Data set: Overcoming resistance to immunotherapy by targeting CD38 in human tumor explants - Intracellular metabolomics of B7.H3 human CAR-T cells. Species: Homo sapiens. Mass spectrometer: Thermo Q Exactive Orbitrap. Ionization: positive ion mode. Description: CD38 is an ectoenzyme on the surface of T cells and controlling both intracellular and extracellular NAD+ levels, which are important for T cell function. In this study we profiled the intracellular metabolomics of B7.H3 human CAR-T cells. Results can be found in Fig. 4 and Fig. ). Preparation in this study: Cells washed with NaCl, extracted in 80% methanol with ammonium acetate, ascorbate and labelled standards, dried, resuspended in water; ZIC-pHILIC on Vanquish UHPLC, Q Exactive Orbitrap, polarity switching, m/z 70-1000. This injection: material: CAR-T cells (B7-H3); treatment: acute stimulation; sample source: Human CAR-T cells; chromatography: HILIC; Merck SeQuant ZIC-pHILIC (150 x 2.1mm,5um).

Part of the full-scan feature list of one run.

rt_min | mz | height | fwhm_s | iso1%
8.29 | 209.004 | 1.0e6 | 20 | -
8.29 | 247.129 | 9.2e5 | 13 | -
8.29 | 158.056 | 8.7e5 | 13 | -
8.29 | 269.077 | 8.0e5 | 17 | -
8.29 | 271.093 | 5.6e5 | 20 | -
8.29 | 307.040 | 5.3e5 | 8 | -
8.29 | 950.935 | 3.9e5 | 14 | -
8.31 | 318.080 | 3.1e5 | 14 | -
8.33 | 139.050 | 7.9e5 | 13 | -
8.33 | 121.040 | 5.2e5 | 10 | -
8.33 | 950.711 | 4.1e5 | 12 | -
8.33 | 277.090 | 3.5e5 | 17 | -
8.33 | 190.051 | 3.2e5 | 39 | -
8.35 | 169.061 | 1.2e6 | 14 | -
8.35 | 951.156 | 4.2e5 | 10 | -
8.35 | 376.086 | 4.0e5 | 21 | -
8.37 | 204.087 | 1.8e6 | 10 | 11
8.37 | 296.098 | 1.5e6 | 13 | -
8.37 | 376.136 | 1.5e6 | 28 | -
8.37 | 237.108 | 8.0e5 | 17 | -
8.37 | 295.114 | 5.8e5 | 46 | -
8.37 | 279.059 | 5.7e5 | 9 | -
8.37 | 354.103 | 5.5e5 | 18 | -
8.37 | 186.076 | 4.2e5 | 15 | -
8.37 | 151.050 | 4.1e5 | 13 | -
8.37 | 177.088 | 3.5e5 | 20 | -
8.37 | 242.077 | 3.2e5 | 20 | -
8.39 | 269.040 | 1.9e6 | 8 | -
8.39 | 129.066 | 1.6e6 | 22 | -
8.39 | 166.071 | 1.3e6 | 48 | -
8.39 | 244.093 | 1.2e6 | 20 | -
8.39 | 321.093 | 9.3e5 | 27 | -
8.39 | 205.068 | 8.7e5 | 13 | -
8.39 | 303.082 | 6.4e5 | 16 | -
8.39 | 196.061 | 5.7e5 | 16 | -
8.39 | 378.115 | 4.9e5 | 9 | -
8.39 | 260.077 | 4.3e5 | 36 | -
8.39 | 386.120 | 3.8e5 | 30 | -
8.39 | 349.125 | 3.7e5 | 18 | -
8.39 | 115.076 | 3.6e5 | 43 | -
8.41 | 333.093 | 1.4e6 | 14 | -
8.41 | 333.060 | 6.1e5 | 8 | -
8.41 | 211.019 | 6.1e5 | 12 | -
8.41 | 160.061 | 5.0e5 | 12 | -
8.41 | 173.021 | 3.6e5 | 8 | -
8.41 | 266.087 | 3.5e5 | 23 | -
8.42 | 303.050 | 1.0e6 | 8 | -
8.42 | 346.088 | 6.6e5 | 15 | -
8.42 | 328.105 | 6.1e5 | 12 | -
8.42 | 112.040 | 5.5e5 | 18 | -
8.42 | 297.098 | 4.3e5 | 7 | -
8.42 | 228.135 | 3.7e5 | 24 | -
8.42 | 98.984 | 3.5e5 | 10 | -
8.44 | 298.094 | 1.8e6 | 8 | 11
8.44 | 248.077 | 1.2e6 | 27 | -
8.44 | 228.098 | 1.0e6 | 16 | -
8.44 | 326.089 | 9.5e5 | 10 | -
8.44 | 305.098 | 7.0e5 | 23 | -
8.44 | 181.009 | 6.3e5 | 10 | -
8.44 | 331.045 | 5.3e5 | 8 | -
8.44 | 314.135 | 4.8e5 | 15 | -
8.44 | 368.071 | 4.3e5 | 13 | -
8.44 | 263.000 | 4.2e5 | 16 | -
8.44 | 356.109 | 3.9e5 | 13 | -
8.44 | 250.086 | 3.7e5 | 14 | -
8.44 | 319.023 | 3.6e5 | 6 | -
8.44 | 430.110 | 3.2e5 | 23 | -
8.44 | 302.053 | 3.2e5 | 5 | -
8.44 | 272.088 | 3.1e5 | 65 | -
8.44 | 196.108 | 3.0e5 | 51 | -
8.46 | 199.072 | 1.2e6 | 13 | -
8.46 | 127.050 | 1.1e6 | 15 | -
8.46 | 181.061 | 6.8e5 | 13 | -
8.46 | 150.066 | 5.9e5 | 12 | -
8.46 | 238.082 | 4.9e5 | 17 | -
8.46 | 125.035 | 3.9e5 | 10 | -
8.46 | 208.082 | 3.7e5 | 14 | -
8.46 | 166.061 | 3.2e5 | 10 | -
8.48 | 259.093 | 1.7e6 | 16 | -
8.48 | 174.088 | 1.5e6 | 12 | -
8.48 | 226.071 | 9.3e5 | 10 | -
8.48 | 190.071 | 6.7e5 | 18 | -
8.48 | 105.074 | 3.3e5 | 67 | -
8.50 | 332.146 | 1.8e6 | 13 | 17
8.50 | 212.104 | 7.3e5 | 24 | -
8.50 | 211.108 | 7.0e5 | 21 | -
8.50 | 186.088 | 3.7e5 | 15 | -
8.50 | 166.050 | 3.7e5 | 8 | -
8.50 | 212.084 | 3.6e5 | 42 | -
8.50 | 262.129 | 3.3e5 | 10 | -
8.52 | 328.078 | 1.5e6 | 10 | -
8.52 | 247.140 | 8.1e5 | 10 | -
8.52 | 243.098 | 7.7e5 | 8 | -
8.52 | 241.082 | 4.5e5 | 23 | -
8.52 | 262.092 | 4.3e5 | 31 | -
8.52 | 260.124 | 4.1e5 | 20 | -
8.52 | 226.083 | 4.0e5 | 38 | -
8.52 | 208.061 | 3.1e5 | 8 | -
8.54 | 194.103 | 1.9e6 | 31 | -
8.54 | 215.067 | 1.9e6 | 9 | -
